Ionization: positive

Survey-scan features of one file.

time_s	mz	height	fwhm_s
878	291.112	2.1e1	7
878	269.096	1.9e1	10
878	1023.439	6.2e1	9
878	617.419	3.2e1	4
878	182.965	3.0e1	15
878	493.210	2.1e1	5
879	186.979	2.4e1	3
879	582.201	1.9e1	6
879	449.258	7.8e1	42
879	542.178	4.5e1	7
879	988.507	3.0e1	4
879	1123.345	1.7e1	8
880	352.319	7.7e1	4
880	433.239	4.1e1	7
880	101.070	3.3e1	21
881	257.268	8.3e1	5
881	589.237	4.5e1	3
881	606.599	1.7e1	5
881	422.371	1.6e1	8
881	660.287	7.0e1	5
881	1101.538	6.5e1	3
881	739.384	3.6e1	4
881	1141.555	3.0e1	4
881	514.308	2.0e1	4
882	588.235	7.2e1	3
882	721.359	6.2e1	4
882	780.261	3.7e1	3
882	270.595	3.6e1	7
882	578.189	3.1e1	8
882	291.606	2.8e1	5
882	722.373	2.6e1	2
882	696.341	2.5e1	4
882	1273.574	2.4e1	3
882	538.188	1.6e1	4
882	367.627	5.9e1	4
882	643.100	1.8e1	5
882	100.009	1.6e1	5
883	540.187	7.7e1	8
883	615.394	5.2e1	7
883	530.374	3.1e1	6
883	186.972	2.6e1	5
883	601.407	2.6e1	4
883	949.502	2.0e1	6
883	100.012	1.7e1	10
883	529.384	8.3e1	6
883	726.466	5.7e1	5
883	140.993	3.8e1	9
883	618.415	3.2e1	5
884	271.595	2.2e1	4
884	616.399	6.0e1	6
885	530.366	3.8e1	4
885	468.436	2.1e1	3
885	486.293	2.0e1	6
885	111.518	4.8e1	7
885	506.248	4.2e1	9
885	687.118	2.6e1	6
885	540.440	2.4e1	7
885	662.650	1.9e1	5
885	536.173	1.8e1	5
886	542.189	4.5e1	7
886	520.488	2.2e1	6
886	141.980	4.8e1	7
887	1025.437	2.7e1	6
887	538.523	2.2e1	8
887	380.336	1.7e1	5
888	967.539	5.7e1	4
888	969.539	2.8e1	4
888	596.600	2.0e1	7
888	1023.451	3.0e1	5
888	223.990	2.6e1	8
888	618.579	1.9e1	7
889	508.486	1.9e1	4
889	754.494	1.7e1	6
889	304.973	2.9e1	7
889	284.908	2.7e1	6
889	554.557	2.0e1	4
890	433.239	3.1e1	6
890	528.324	2.0e1	4
890	454.223	8.6e1	4
890	689.472	7.3e1	5
890	354.332	6.9e1	4
890	501.368	2.4e1	8
890	550.528	2.2e1	4
891	851.514	5.9e1	5
891	527.423	5.8e1	3
891	455.221	4.3e1	4
891	454.730	4.2e1	4
891	696.355	3.3e1	4
891	101.507	1.7e1	5
891	604.563	1.6e1	6
891	633.411	2.7e1	3
891	582.228	2.1e1	4
892	542.206	4.4e1	7
892	522.488	1.8e1	4
892	315.273	1.8e1	6
893	606.582	2.4e1	8
893	143.962	8.3e1	7
893	304.969	3.4e1	4
893	641.114	3.1e1	5
893	552.546	2.9e1	10
893	522.502	2.6e1	5
894	265.251	4.9e1	4
894	540.183	3.1e1	5
894	247.242	2.2e1	4
894	523.485	1.8e1	8
895	145.954	3.3e1	5
895	239.234	2.0e1	6
895	594.579	2.0e1	5
895	100.963	1.7e1	4
895	604.582	1.7e1	4
896	546.497	2.8e1	11
896	643.119	2.6e1	3
896	508.272	5.5e1	7
896	468.270	3.0e1	8
897	539.186	5.3e1	6
897	245.884	3.9e1	12
897	617.416	3.5e1	6
897	1025.466	2.8e1	9
897	482.459	2.7e1	5
897	291.614	2.7e1	9
897	138.980	2.0e1	10
898	715.183	2.1e1	5
898	648.619	2.0e1	4
898	713.201	1.7e1	4
898	484.480	1.6e1	5
898	543.194	8.4e1	12
898	641.111	3.4e1	6
898	480.448	2.7e1	8
898	636.627	2.2e1	5
898	610.613	1.9e1	3
899	969.551	5.1e1	9
899	542.196	5.0e1	4
899	687.133	3.4e1	5
899	165.987	2.5e1	6
899	592.572	2.4e1	10
899	512.507	2.2e1	4
899	829.498	1.7e1	3
899	142.991	3.3e1	12
899	1026.477	1.7e1	4
899	565.544	1.7e1	5
900	548.511	2.7e1	4
900	578.561	2.5e1	4
900	448.245	2.3e1	6
900	271.103	2.2e1	4
900	545.193	2.2e1	4
900	689.126	2.0e1	3
900	588.547	1.8e1	11
900	660.638	1.8e1	8
900	492.444	1.8e1	7
900	574.513	1.6e1	4
900	302.974	8.5e1	25
900	542.206	5.8e1	9
900	684.144	2.2e1	3
901	223.982	2.8e1	5
901	604.563	2.6e1	4
901	494.467	2.4e1	11
901	212.200	2.4e1	5
901	115.964	4.9e1	6
901	165.989	3.3e1	5
901	536.511	3.1e1	4
901	223.987	3.1e1	13
901	550.516	2.8e1	3
901	538.526	2.7e1	9
901	554.556	2.3e1	4
901	498.496	1.6e1	3
902	508.263	8.1e1	8
902	112.518	7.1e1	4
902	101.507	3.0e1	5
902	524.516	2.5e1	5
902	167.987	2.2e1	13
902	381.231	2.0e1	4
902	646.628	1.6e1	5
902	599.400	7.0e1	12
902	616.410	5.5e1	18
902	271.088	4.3e1	5
902	829.497	4.2e1	6
902	281.243	2.9e1	5
902	506.476	2.1e1	4
902	715.217	1.9e1	4
903	399.391	5.8e1	7
903	335.166	4.0e1	3
903	284.910	3.7e1	6
903	530.342	3.5e1	6
903	520.473	2.7e1	12
903	508.481	2.5e1	5
903	630.594	1.8e1	5
903	468.281	3.4e1	8
903	552.422	2.4e1	5
903	1023.469	2.0e1	5
903	643.142	2.0e1	4
904	505.252	4.9e1	8
904	714.469	4.7e1	4
904	228.197	3.3e1	6
904	632.588	2.9e1	6
904	138.977	2.8e1	4
904	562.522	2.7e1	5
904	608.601	2.5e1	4
904	286.909	2.4e1	8
904	452.390	1.7e1	4
904	688.133	1.6e1	5
904	581.205	1.6e1	7
904	991.536	4.2e1	6
904	594.583	3.7e1	13
904	138.982	3.4e1	9
904	582.234	2.7e1	7
904	588.538	2.0e1	3
904	1027.464	1.9e1	7
904	315.276	1.8e1	6
904	574.540	1.6e1	4
905	618.591	2.6e1	8
905	243.883	8.6e1	33
905	115.966	5.7e1	19
905	969.555	5.1e1	8
905	539.193	5.0e1	6
905	970.580	4.2e1	5
905	618.580	2.7e1	7
905	560.517	2.3e1	7
905	100.957	2.0e1	5
906	182.964	5.7e1	10
906	552.540	3.0e1	5
906	660.647	1.7e1	5
906	140.995	7.1e1	20
906	758.544	4.4e1	6
906	453.776	2.9e1	8
906	564.538	2.8e1	14
906	156.990	2.8e1	12
906	582.576	2.3e1	4
906	549.505	2.0e1	5
906	146.984	1.9e1	5
907	551.428	8.0e1	5
907	165.991	4.5e1	31
907	486.298	3.3e1	3
907	1025.471	3.1e1	4
907	284.907	2.9e1	3
907	450.269	2.3e1	4
907	588.552	1.8e1	5
907	385.199	4.9e1	7
907	562.536	2.7e1	4
907	552.412	2.7e1	5
907	695.472	2.1e1	6
907	631.595	1.6e1	4
908	144.984	4.5e1	5
908	522.491	3.8e1	6
908	580.213	3.1e1	3
908	684.145	3.1e1	5
908	620.598	2.8e1	3
908	291.269	6.4e1	4
908	510.491	3.6e1	5
908	970.564	3.5e1	13
908	114.016	2.8e1	18
908	566.566	2.7e1	4
908	453.786	2.6e1	9
908	494.811	1.7e1	4
909	524.513	3.3e1	7
909	142.987	3.2e1	4
909	117.958	2.8e1	5
909	110.018	2.3e1	31
909	975.544	4.2e1	11
909	969.572	3.0e1	6
909	610.626	2.4e1	3
910	543.199	6.6e1	3
910	580.571	3.7e1	7
910	239.234	3.0e1	5
910	520.479	2.9e1	16
910	144.981	4.9e1	18
910	682.147	2.9e1	2
911	536.512	3.5e1	4
911	542.549	1.6e1	5
911	664.640	1.6e1	4
911	578.557	3.7e1	5
911	546.496	2.2e1	7
911	678.468	2.2e1	2
911	547.492	1.6e1	3
911	591.567	1.5e1	7
912	101.009	4.2e1	36
912	142.991	3.8e1	7
912	604.567	3.8e1	7
912	970.561	2.8e1	5
912	486.296	2.8e1	8
912	509.494	1.9e1	5
912	579.568	1.8e1	4
912	592.568	3.4e1	7
912	662.655	2.4e1	7
912	554.438	2.1e1	5
913	599.401	5.1e1	4
913	145.954	4.9e1	9
913	182.964	4.9e1	6
913	284.912	3.8e1	5
913	588.545	2.9e1	4
913	634.606	2.8e1	4
913	562.538	2.7e1	4
913	560.513	2.7e1	9
913	529.240	2.6e1	4
913	594.602	2.5e1	4
913	100.012	6.5e1	39
913	617.410	5.7e1	4
913	600.412	5.0e1	4
913	522.503	3.7e1	7
913	618.587	2.9e1	9
913	100.959	2.1e1	8
914	449.259	5.4e1	8
914	543.199	5.3e1	11
914	633.413	3.3e1	4
914	338.340	3.2e1	8
914	664.668	2.1e1	3
914	969.550	2.0e1	4
914	534.494	3.1e1	5
914	641.117	2.5e1	3
914	546.488	2.4e1	6
914	871.490	2.3e1	4
914	678.456	1.6e1	4
915	538.524	4.6e1	10
915	597.605	1.6e1	3
915	523.235	3.4e1	15
915	579.554	2.3e1	6
915	537.528	2.0e1	6
915	101.968	1.8e1	3
916	564.535	3.3e1	5
916	632.591	3.0e1	9
916	602.558	2.6e1	3
916	554.548	2.3e1	3
916	256.917	2.1e1	5
916	553.536	2.0e1	4
916	115.966	5.6e1	28
916	524.509	3.8e1	3
916	586.526	2.1e1	4
916	518.459	2.1e1	4
916	605.578	1.7e1	5
917	829.497	5.5e1	7
917	550.525	4.7e1	5
917	245.881	4.1e1	15
917	646.616	2.7e1	6
917	593.563	2.2e1	4
917	167.988	2.1e1	4
917	684.157	1.7e1	6
917	634.621	4.4e1	10
917	824.529	4.4e1	3
917	576.541	3.9e1	14
917	562.517	3.7e1	6
917	621.609	1.9e1	7
918	101.507	4.0e1	31
918	103.956	2.0e1	3
918	591.557	1.8e1	6
918	578.550	3.2e1	2
918	596.589	3.1e1	4
918	100.960	2.3e1	16
919	590.247	7.7e1	6
919	338.337	3.7e1	12
919	510.488	3.6e1	7
919	539.517	2.3e1	5
919	607.584	2.3e1	6
919	687.129	1.9e1	10
919	223.987	4.6e1	10
919	453.781	3.6e1	2
919	534.502	3.6e1	3
919	114.015	2.9e1	18
919	447.252	2.3e1	4
919	561.502	2.0e1	6
919	498.491	1.7e1	4
920	559.125	8.5e1	3
920	186.979	5.5e1	19
920	594.593	4.2e1	6
920	658.629	2.2e1	4
920	609.606	1.7e1	2
920	372.093	4.7e1	3
920	592.577	4.1e1	9
920	620.612	3.2e1	4
920	570.187	2.9e1	4
920	569.186	2.7e1	4
920	581.574	2.1e1	7
920	465.253	2.0e1	5
920	585.201	1.9e1	5
921	373.099	3.6e1	4
921	632.600	2.9e1	7
921	144.983	6.2e1	4
921	606.578	3.4e1	4
921	580.201	2.5e1	4
921	678.663	2.4e1	4
921	525.523	2.0e1	4
922	641.250	3.4e1	4
922	610.609	3.2e1	4
922	648.647	2.8e1	4
922	558.493	2.5e1	6
922	631.590	1.7e1	5
922	124.966	1.6e1	13
922	617.421	6.6e1	3
922	615.246	4.5e1	4
922	596.585	3.5e1	5
922	146.983	3.4e1	9
922	676.662	2.3e1	4
922	494.807	1.9e1	11
923	284.910	4.1e1	26
923	674.645	2.5e1	3
923	145.954	5.7e1	7
923	599.398	4.1e1	8
923	524.503	3.7e1	6
923	618.578	3.2e1	3
923	646.623	3.1e1	7
923	927.223	1.9e1	8
923	603.554	1.8e1	4
